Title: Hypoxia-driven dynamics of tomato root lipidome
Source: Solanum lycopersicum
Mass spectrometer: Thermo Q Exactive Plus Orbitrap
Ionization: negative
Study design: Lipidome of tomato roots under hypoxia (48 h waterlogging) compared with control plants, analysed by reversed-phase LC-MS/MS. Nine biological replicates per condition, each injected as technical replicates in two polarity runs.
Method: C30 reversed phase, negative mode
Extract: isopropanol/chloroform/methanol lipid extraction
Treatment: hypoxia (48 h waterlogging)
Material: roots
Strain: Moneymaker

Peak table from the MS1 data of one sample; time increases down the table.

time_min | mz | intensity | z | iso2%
12.22 | 145.9256 | 1.3e5 | - | -
12.22 | 597.1888 | 1.2e5 | 1 | -
12.22 | 437.2057 | 1.0e5 | 1 | -
12.22 | 115.8779 | 8.3e4 | - | -
12.24 | 724.4927 | 5.2e5 | 1 | 12
12.24 | 160.9174 | 2.0e5 | - | -
12.24 | 115.9152 | 1.3e5 | - | -
12.24 | 780.5395 | 1.2e5 | 1 | -
12.24 | 112.9443 | 1.2e5 | - | -
12.24 | 114.9885 | 1.1e5 | - | -
12.24 | 808.5123 | 8.2e4 | 1 | -
12.24 | 119.9230 | 7.6e4 | - | -
12.24 | 795.5280 | 7.4e4 | - | -
12.24 | 116.9229 | 7.1e4 | - | -
12.24 | 481.4260 | 6.7e4 | - | -
12.27 | 114.9327 | 5.5e5 | - | -
12.27 | 145.9301 | 3.7e5 | - | -
12.27 | 770.4982 | 2.3e5 | 1 | -
12.27 | 745.5027 | 1.1e5 | - | -
12.27 | 682.4876 | 1.0e5 | - | -
12.27 | 198.8637 | 9.0e4 | - | -
12.27 | 156.8939 | 8.8e4 | - | -
12.27 | 330.8570 | 8.5e4 | - | -
12.27 | 148.9380 | 8.5e4 | - | -
12.27 | 257.9084 | 7.0e4 | - | -
12.27 | 144.9282 | 6.7e4 | - | -
12.27 | 798.5289 | 6.0e4 | - | -
12.30 | 101.9323 | 5.9e5 | 1 | 6
12.30 | 134.8934 | 5.0e5 | - | -
12.30 | 259.9007 | 3.9e5 | - | -
12.30 | 256.9063 | 2.1e5 | - | -
12.30 | 102.9305 | 2.0e5 | - | -
12.30 | 643.1786 | 1.9e5 | 1 | -
12.30 | 118.9351 | 1.9e5 | - | -
12.30 | 226.9781 | 1.9e5 | - | -
12.30 | 796.5115 | 1.8e5 | 1 | -
12.30 | 101.9227 | 1.6e5 | - | -
12.30 | 112.9801 | 1.5e5 | - | -
12.30 | 336.8557 | 1.4e5 | - | -
12.30 | 754.5390 | 1.4e5 | 1 | -
